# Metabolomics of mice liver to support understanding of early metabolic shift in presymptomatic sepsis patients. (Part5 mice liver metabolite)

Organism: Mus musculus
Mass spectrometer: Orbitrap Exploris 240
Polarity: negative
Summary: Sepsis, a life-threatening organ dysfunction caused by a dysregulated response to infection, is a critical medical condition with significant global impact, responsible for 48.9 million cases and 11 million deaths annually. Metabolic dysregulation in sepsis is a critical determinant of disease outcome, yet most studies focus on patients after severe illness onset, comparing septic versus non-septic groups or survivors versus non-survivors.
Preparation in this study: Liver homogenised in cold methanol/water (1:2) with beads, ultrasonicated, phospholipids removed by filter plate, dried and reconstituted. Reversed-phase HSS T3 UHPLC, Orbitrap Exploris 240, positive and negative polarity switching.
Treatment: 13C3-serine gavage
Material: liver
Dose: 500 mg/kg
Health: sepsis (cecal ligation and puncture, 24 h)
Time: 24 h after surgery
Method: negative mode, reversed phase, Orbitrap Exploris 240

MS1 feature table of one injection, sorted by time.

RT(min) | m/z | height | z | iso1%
6.34 | 270.971 | 4.4e4 | - | -
6.34 | 356.144 | 4.3e4 | - | -
6.35 | 138.907 | 1.4e5 | - | -
6.36 | 676.325 | 2.3e5 | 2 | 65
6.36 | 462.182 | 1.6e5 | - | -
6.36 | 119.908 | 1.1e5 | - | -
6.36 | 290.115 | 9.8e4 | - | -
6.37 | 167.928 | 1.7e5 | - | -
6.37 | 165.019 | 1.3e5 | - | -
6.37 | 121.029 | 6.5e4 | - | -
6.37 | 869.452 | 6.5e4 | - | -
6.37 | 169.925 | 6.5e4 | - | -
6.37 | 724.879 | 5.8e4 | 2 | 94
6.37 | 289.934 | 5.4e4 | - | -
6.38 | 263.140 | 1.6e5 | - | -
6.38 | 259.130 | 6.2e4 | - | -
6.38 | 317.126 | 4.6e4 | - | -
6.38 | 178.880 | 4.1e4 | - | -
6.38 | 321.872 | 3.4e4 | - | -
6.39 | 243.890 | 1.0e5 | - | -
6.39 | 948.955 | 7.5e4 | 2 | 122
6.39 | 364.188 | 6.1e4 | - | -
6.39 | 327.135 | 5.9e4 | - | -
6.39 | 331.141 | 5.1e4 | - | -
6.40 | 248.887 | 1.2e5 | - | -
6.41 | 234.924 | 7.2e4 | - | -
6.41 | 133.907 | 5.7e4 | - | -
6.41 | 245.887 | 4.7e4 | - | -
6.41 | 134.875 | 3.5e4 | - | -
6.43 | 304.130 | 2.2e5 | - | -
6.43 | 834.484 | 1.1e5 | 1 | 51
6.43 | 391.116 | 7.6e4 | - | -
6.43 | 385.246 | 6.5e4 | - | -
6.43 | 647.327 | 6.2e4 | - | -
6.43 | 300.193 | 5.8e4 | - | -
6.44 | 537.242 | 4.9e4 | - | -
6.44 | 962.505 | 3.9e4 | - | -
6.44 | 784.379 | 3.7e4 | 2 | 101
6.45 | 149.887 | 1.2e5 | - | -
6.45 | 428.045 | 6.8e4 | - | -
6.45 | 438.073 | 5.4e4 | - | -
6.45 | 358.950 | 5.3e4 | - | -
6.45 | 277.976 | 4.8e4 | - | -
6.45 | 390.170 | 4.1e4 | - | -
6.46 | 367.013 | 2.0e5 | - | -
6.46 | 377.041 | 1.6e5 | - | -
6.46 | 146.082 | 1.3e5 | - | -
6.46 | 356.984 | 1.3e5 | - | -
6.46 | 268.096 | 6.0e4 | - | -
6.46 | 195.874 | 5.1e4 | - | -
6.46 | 158.082 | 3.9e4 | - | -
6.47 | 444.197 | 1.6e5 | - | -
6.47 | 213.964 | 1.3e5 | - | -
6.47 | 702.369 | 9.4e4 | - | -
6.47 | 314.209 | 3.9e4 | - | -
6.48 | 357.214 | 1.0e5 | - | -
6.48 | 504.210 | 7.8e4 | - | -
6.48 | 269.975 | 4.8e4 | - | -
6.49 | 388.094 | 1.3e5 | - | -
6.49 | 163.929 | 9.1e4 | - | -
6.49 | 332.165 | 7.4e4 | - | -
6.49 | 375.170 | 4.7e4 | - | -
6.50 | 406.051 | 2.2e5 | - | -
6.50 | 456.294 | 1.6e5 | - | -
6.50 | 582.276 | 1.1e5 | - | -
6.50 | 754.447 | 8.2e4 | - | -
6.50 | 619.358 | 6.1e4 | - | -
6.52 | 644.306 | 7.9e4 | - | -
6.52 | 271.166 | 7.8e4 | - | -
6.53 | 388.005 | 1.8e5 | - | -
6.53 | 626.389 | 1.6e5 | 1 | 43
6.53 | 363.065 | 1.1e5 | - | -
6.53 | 230.997 | 1.0e5 | - | -
6.53 | 390.002 | 1.0e5 | - | -
6.53 | 377.133 | 1.0e5 | - | -
6.53 | 614.316 | 8.6e4 | - | -
6.53 | 499.239 | 7.0e4 | - | -
6.53 | 399.115 | 6.2e4 | - | -
6.53 | 365.065 | 6.0e4 | - | -
6.53 | 465.200 | 5.6e4 | - | -
6.53 | 257.049 | 4.7e4 | - | -
6.53 | 353.036 | 4.6e4 | - | -
6.53 | 390.170 | 4.1e4 | - | -
6.54 | 341.968 | 1.5e5 | - | -
6.54 | 331.939 | 1.5e5 | - | -
6.54 | 279.968 | 1.3e5 | - | -
6.54 | 295.112 | 1.3e5 | - | -
6.54 | 865.910 | 1.2e5 | 2 | 83
6.54 | 321.911 | 1.0e5 | - | -
6.54 | 514.105 | 7.6e4 | - | -
6.54 | 323.907 | 5.9e4 | - | -
6.54 | 311.882 | 5.3e4 | - | -
6.54 | 327.989 | 4.6e4 | - | -
6.54 | 333.936 | 4.5e4 | - | -
6.54 | 364.188 | 4.1e4 | - | -
6.54 | 421.223 | 4.1e4 | - | -
6.55 | 489.236 | 1.5e5 | - | -
6.55 | 358.198 | 1.4e5 | - | -
6.55 | 785.898 | 8.8e4 | 2 | 90
6.55 | 599.274 | 8.7e4 | - | -
6.55 | 655.416 | 5.7e4 | - | -
6.55 | 313.879 | 3.8e4 | - | -
6.56 | 343.199 | 2.1e5 | - | -
6.56 | 645.347 | 1.6e5 | 1 | 27
6.56 | 419.197 | 1.5e5 | - | -
6.56 | 385.246 | 1.1e5 | - | -
6.56 | 457.191 | 4.8e4 | - | -
6.56 | 780.918 | 3.6e4 | - | -
6.56 | 145.051 | 3.5e4 | - | -
6.58 | 302.151 | 1.8e5 | - | -
6.58 | 330.204 | 1.8e5 | - | -
6.58 | 599.198 | 1.4e5 | - | -
6.58 | 444.196 | 1.0e5 | - | -
6.58 | 248.903 | 7.1e4 | - | -
6.58 | 472.278 | 6.5e4 | - | -
6.58 | 521.182 | 5.0e4 | - | -
6.59 | 368.036 | 1.5e5 | 1 | 28
6.59 | 187.007 | 1.3e5 | - | -
6.59 | 931.453 | 1.0e5 | - | -
6.61 | 414.186 | 1.1e5 | - | -
6.61 | 357.164 | 8.5e4 | - | -
6.61 | 586.268 | 7.1e4 | - | -
6.61 | 311.159 | 6.0e4 | - | -
6.61 | 458.211 | 5.4e4 | - | -
6.61 | 345.097 | 3.5e4 | - | -
6.62 | 371.266 | 1.6e5 | - | -
6.62 | 366.146 | 1.5e5 | - | -
6.62 | 530.187 | 8.4e4 | - | -
6.62 | 714.880 | 7.8e4 | 2 | 69
6.62 | 644.305 | 7.2e4 | - | -
6.62 | 407.193 | 7.1e4 | - | -
6.62 | 286.177 | 5.9e4 | - | -
6.62 | 908.536 | 5.6e4 | 2 | 137
6.62 | 667.284 | 4.8e4 | - | -
6.62 | 695.793 | 3.5e4 | - | -
6.63 | 399.273 | 2.2e5 | - | -
6.63 | 725.316 | 8.7e4 | 2 | 85
6.63 | 431.251 | 5.4e4 | - | -
6.63 | 152.978 | 5.1e4 | - | -
6.65 | 421.209 | 1.3e5 | - | -
6.65 | 489.124 | 1.1e5 | - | -
6.65 | 253.919 | 9.6e4 | - | -
6.65 | 259.130 | 6.0e4 | - | -
6.65 | 375.131 | 5.5e4 | - | -
6.65 | 857.957 | 3.6e4 | - | -
6.66 | 514.325 | 1.4e5 | - | -
6.66 | 334.123 | 1.2e5 | - | -
6.66 | 326.209 | 1.0e5 | - | -
6.66 | 865.019 | 9.3e4 | 2 | 105
6.66 | 430.181 | 8.9e4 | - | -
6.66 | 371.230 | 8.0e4 | - | -
6.66 | 159.066 | 6.9e4 | - | -
6.67 | 575.266 | 9.8e4 | 2 | 75
6.67 | 493.268 | 7.7e4 | - | -
6.67 | 428.202 | 6.3e4 | - | -
6.67 | 360.214 | 6.2e4 | - | -
6.67 | 485.223 | 6.0e4 | - | -
6.67 | 314.209 | 5.3e4 | - | -
6.67 | 350.185 | 5.1e4 | - | -
6.67 | 241.119 | 4.0e4 | - | -
6.68 | 885.488 | 1.7e5 | 1 | 47
6.68 | 548.270 | 1.3e5 | 1 | 39
6.68 | 344.183 | 1.1e5 | - | -
6.68 | 445.231 | 6.4e4 | - | -
6.68 | 456.283 | 5.9e4 | - | -
6.69 | 357.164 | 2.1e5 | - | -
6.69 | 368.036 | 2.0e5 | 1 | 25
6.69 | 261.125 | 1.7e5 | - | -
6.69 | 343.096 | 1.4e5 | - | -
6.69 | 311.159 | 1.3e5 | - | -
6.69 | 619.307 | 9.1e4 | - | -
6.69 | 386.099 | 7.8e4 | - | -
6.69 | 342.088 | 7.2e4 | - | -
6.69 | 401.071 | 6.8e4 | - | -
6.69 | 333.068 | 6.8e4 | - | -
6.69 | 456.080 | 6.0e4 | - | -
6.69 | 379.146 | 5.9e4 | - | -
6.69 | 102.934 | 5.5e4 | - | -
6.69 | 163.897 | 4.8e4 | - | -
6.69 | 670.312 | 4.8e4 | - | -
6.69 | 384.099 | 4.6e4 | - | -
6.69 | 414.167 | 4.4e4 | - | -
6.71 | 393.199 | 1.9e5 | 1 | 35
6.71 | 366.180 | 1.9e5 | - | -
6.71 | 146.961 | 9.2e4 | - | -
6.71 | 286.177 | 9.1e4 | - | -
6.71 | 487.108 | 9.0e4 | - | -
6.71 | 472.174 | 9.0e4 | - | -
6.71 | 409.092 | 6.9e4 | - | -
6.71 | 503.179 | 5.9e4 | - | -
6.71 | 389.186 | 5.6e4 | - | -
6.71 | 364.188 | 5.4e4 | - | -
6.71 | 436.112 | 3.5e4 | - | -
6.72 | 192.993 | 1.5e5 | - | -
6.72 | 657.845 | 1.3e5 | - | -
6.72 | 427.257 | 8.5e4 | - | -
6.73 | 273.146 | 1.5e5 | - | -
6.73 | 779.388 | 4.8e4 | 2 | 69
6.74 | 529.213 | 9.6e4 | - | -
6.74 | 405.251 | 8.3e4 | - | -
6.74 | 392.183 | 7.5e4 | - | -
6.74 | 415.220 | 5.4e4 | - | -
6.74 | 332.165 | 3.6e4 | - | -
6.75 | 487.161 | 1.1e5 | - | -
6.75 | 121.029 | 1.0e5 | - | -
6.75 | 259.130 | 8.7e4 | - | -
6.75 | 371.230 | 7.8e4 | - | -
6.75 | 350.172 | 7.3e4 | - | -
6.75 | 753.882 | 7.0e4 | - | -
6.75 | 565.177 | 6.7e4 | - | -
6.75 | 899.430 | 6.2e4 | - | -
6.75 | 341.935 | 5.8e4 | - | -
6.75 | 334.178 | 5.7e4 | - | -
6.75 | 225.008 | 5.4e4 | - | -
6.75 | 646.847 | 3.5e4 | - | -
6.76 | 357.128 | 1.5e5 | - | -
6.76 | 452.238 | 1.1e5 | - | -
6.76 | 374.222 | 8.5e4 | - | -
6.76 | 207.012 | 8.0e4 | - | -
6.76 | 401.241 | 7.9e4 | - | -
6.76 | 384.251 | 4.7e4 | - | -
6.76 | 406.235 | 4.3e4 | - | -
6.76 | 158.082 | 4.3e4 | - | -
6.77 | 412.050 | 1.8e5 | - | -
6.77 | 271.929 | 5.5e4 | - | -
6.77 | 403.028 | 3.8e4 | - | -
6.78 | 822.485 | 1.3e5 | 2 | 79
6.78 | 151.040 | 6.5e4 | - | -
6.78 | 690.799 | 6.2e4 | - | -
6.78 | 372.214 | 4.9e4 | - | -
6.78 | 168.989 | 3.7e4 | - | -
6.79 | 762.397 | 1.1e5 | 2 | 66
6.79 | 159.066 | 8.5e4 | - | -
6.79 | 766.413 | 8.5e4 | 2 | 59
6.79 | 115.076 | 6.0e4 | - | -
6.79 | 528.316 | 5.3e4 | - | -
6.80 | 435.239 | 1.9e5 | 1 | 17
6.80 | 469.190 | 1.4e5 | - | -
6.80 | 462.257 | 1.3e5 | - | -
6.80 | 445.267 | 1.0e5 | - | -
6.80 | 496.209 | 9.2e4 | - | -
6.80 | 433.213 | 9.1e4 | - | -
6.80 | 399.261 | 8.8e4 | 1 | 21
6.80 | 314.172 | 6.9e4 | - | -
6.80 | 492.196 | 5.9e4 | - | -
6.80 | 513.200 | 5.3e4 | - | -
6.80 | 486.294 | 4.6e4 | - | -
6.80 | 479.218 | 4.2e4 | - | -
6.80 | 179.035 | 3.5e4 | - | -
6.82 | 364.201 | 1.2e5 | - | -
6.82 | 837.458 | 6.5e4 | 2 | 87
6.82 | 558.315 | 5.8e4 | - | -
6.82 | 465.185 | 4.6e4 | - | -
6.82 | 102.933 | 4.5e4 | - | -
6.83 | 316.167 | 2.1e5 | - | -
6.83 | 498.294 | 1.3e5 | - | -
6.83 | 392.219 | 1.3e5 | - | -
6.83 | 271.065 | 6.4e4 | - | -
6.83 | 612.287 | 3.9e4 | - | -
6.83 | 506.212 | 3.7e4 | - | -
6.84 | 314.209 | 1.4e5 | - | -
6.84 | 439.235 | 1.4e5 | - | -
6.84 | 726.820 | 1.0e5 | - | -
6.84 | 377.041 | 6.2e4 | - | -
6.84 | 854.573 | 4.7e4 | - | -
6.84 | 286.039 | 3.4e4 | - | -
6.85 | 391.149 | 1.3e5 | - | -
6.85 | 545.227 | 1.2e5 | 1 | 32
6.85 | 230.140 | 1.1e5 | - | -
6.85 | 852.461 | 1.0e5 | 2 | 102
6.85 | 236.979 | 9.3e4 | - | -
6.85 | 377.081 | 8.5e4 | - | -
6.85 | 331.036 | 8.2e4 | - | -
6.85 | 345.143 | 8.2e4 | - | -
6.85 | 402.021 | 7.9e4 | 1 | 36
6.85 | 467.211 | 7.8e4 | - | -
6.85 | 499.239 | 7.1e4 | - | -
6.85 | 379.081 | 5.7e4 | - | -
6.85 | 413.131 | 5.6e4 | - | -
6.85 | 875.966 | 5.1e4 | - | -
6.85 | 367.013 | 4.6e4 | - | -
6.85 | 367.052 | 4.2e4 | - | -
6.85 | 494.230 | 4.2e4 | - | -
6.85 | 313.133 | 4.0e4 | - | -
6.85 | 418.084 | 3.7e4 | - | -
6.86 | 401.241 | 1.3e5 | 1 | 26
6.86 | 372.214 | 8.9e4 | - | -
6.86 | 474.239 | 4.0e4 | - | -
6.86 | 519.258 | 3.9e4 | - | -
6.87 | 344.219 | 1.1e5 | - | -
6.87 | 512.320 | 1.0e5 | - | -
6.87 | 584.291 | 7.9e4 | - | -
6.87 | 357.948 | 7.8e4 | - | -
6.87 | 662.290 | 6.5e4 | - | -
6.87 | 458.212 | 6.0e4 | - | -
6.87 | 311.943 | 5.9e4 | - | -
6.87 | 102.934 | 4.6e4 | - | -
6.87 | 301.914 | 3.8e4 | - | -
6.88 | 429.236 | 9.6e4 | - | -
6.88 | 756.406 | 7.9e4 | 2 | 59
6.88 | 217.108 | 7.7e4 | - | -
6.88 | 871.971 | 7.2e4 | - | -
6.88 | 443.251 | 5.2e4 | - | -
6.88 | 405.214 | 4.7e4 | - | -
6.88 | 525.254 | 4.6e4 | - | -
6.89 | 487.278 | 2.1e5 | - | -
6.89 | 504.268 | 1.8e5 | - | -
6.89 | 785.388 | 1.8e5 | 1 | 53
6.89 | 441.272 | 1.1e5 | - | -
6.89 | 172.098 | 5.4e4 | - | -
6.89 | 403.199 | 4.4e4 | - | -
6.89 | 615.315 | 3.6e4 | - | -
6.90 | 357.128 | 2.4e5 | - | -
6.90 | 314.209 | 2.3e5 | - | -
6.90 | 243.135 | 1.8e5 | 1 | 14
6.90 | 393.191 | 1.0e5 | 1 | 24
6.90 | 420.210 | 1.0e5 | - | -
6.90 | 198.114 | 8.5e4 | - | -
6.90 | 279.112 | 8.1e4 | - | -
6.90 | 112.988 | 7.0e4 | - | -
6.90 | 470.299 | 6.8e4 | - | -
6.90 | 595.220 | 6.6e4 | - | -
6.90 | 425.203 | 5.0e4 | - | -
6.90 | 306.131 | 4.2e4 | - | -
6.92 | 516.286 | 2.2e5 | - | -
6.92 | 910.414 | 1.3e5 | 1 | 43
6.92 | 428.201 | 7.6e4 | - | -
6.92 | 628.405 | 7.5e4 | - | -
6.92 | 131.071 | 5.4e4 | - | -
6.93 | 300.193 | 1.9e5 | 1 | 15
6.93 | 371.230 | 1.3e5 | 1 | 18
6.93 | 650.814 | 1.1e5 | 2 | 73
6.93 | 456.063 | 9.6e4 | - | -
6.93 | 617.315 | 8.4e4 | - | -
6.93 | 414.186 | 6.6e4 | - | -
6.93 | 206.082 | 5.2e4 | - | -
6.93 | 392.183 | 3.7e4 | - | -
6.94 | 474.189 | 1.2e5 | - | -
6.94 | 376.201 | 1.1e5 | 1 | 26
6.94 | 321.044 | 9.7e4 | - | -
6.94 | 515.234 | 9.3e4 | - | -
6.94 | 689.320 | 7.1e4 | - | -
6.94 | 485.221 | 5.5e4 | - | -
6.94 | 563.234 | 5.5e4 | - | -
6.94 | 529.251 | 5.5e4 | - | -
6.94 | 924.429 | 4.5e4 | - | -
6.94 | 476.201 | 4.4e4 | - | -
6.94 | 486.257 | 4.1e4 | - | -
6.94 | 437.217 | 4.1e4 | - | -
6.95 | 397.246 | 2.3e5 | 1 | 25
6.95 | 528.287 | 2.0e5 | - | -
6.95 | 330.204 | 1.9e5 | 1 | 17
6.95 | 274.166 | 1.6e5 | - | -
6.95 | 406.198 | 1.1e5 | 1 | 33
6.95 | 403.220 | 9.8e4 | - | -
6.95 | 747.354 | 9.0e4 | - | -
6.95 | 660.842 | 9.0e4 | 2 | 97
6.95 | 547.239 | 6.4e4 | - | -
6.95 | 444.197 | 5.5e4 | - | -
6.96 | 384.175 | 2.0e5 | - | -
6.96 | 433.246 | 1.4e5 | 1 | 27
6.96 | 333.178 | 1.1e5 | - | -
6.96 | 202.108 | 1.1e5 | - | -
6.96 | 653.801 | 7.4e4 | 2 | 94
6.96 | 270.182 | 7.2e4 | - | -
6.96 | 306.159 | 6.6e4 | - | -
6.96 | 406.235 | 6.5e4 | - | -
6.96 | 888.005 | 6.5e4 | 2 | 130
6.96 | 316.187 | 5.9e4 | - | -
6.96 | 806.950 | 5.9e4 | 2 | 87
6.96 | 225.161 | 5.6e4 | - | -
6.96 | 683.845 | 5.2e4 | - | -
6.96 | 839.924 | 3.7e4 | - | -
6.96 | 469.223 | 3.6e4 | - | -
6.97 | 378.203 | 1.3e5 | - | -
6.97 | 372.214 | 1.0e5 | 1 | 27
6.97 | 392.168 | 8.5e4 | - | -
6.97 | 429.236 | 8.3e4 | - | -
6.97 | 514.326 | 5.8e4 | - | -
6.97 | 497.335 | 5.6e4 | - | -
6.97 | 565.322 | 4.1e4 | - | -
6.97 | 243.026 | 3.9e4 | - | -
6.98 | 527.270 | 1.9e5 | - | -
6.98 | 449.254 | 1.1e5 | - | -
6.98 | 548.286 | 1.1e5 | - | -
6.98 | 458.212 | 9.4e4 | - | -
6.98 | 364.188 | 8.8e4 | - | -
6.98 | 549.218 | 8.6e4 | - | -
6.98 | 459.282 | 8.2e4 | - | -
6.98 | 476.273 | 6.9e4 | - | -
6.98 | 758.385 | 6.1e4 | - | -
6.98 | 435.225 | 5.8e4 | - | -
6.98 | 380.196 | 5.3e4 | - | -
6.98 | 102.934 | 4.6e4 | - | -
6.98 | 498.221 | 4.1e4 | - | -
6.98 | 391.199 | 3.8e4 | - | -
6.99 | 413.277 | 9.7e4 | - | -
6.99 | 462.186 | 7.1e4 | - | -
6.99 | 213.113 | 7.0e4 | - | -
7.00 | 456.233 | 2.4e5 | 1 | 22
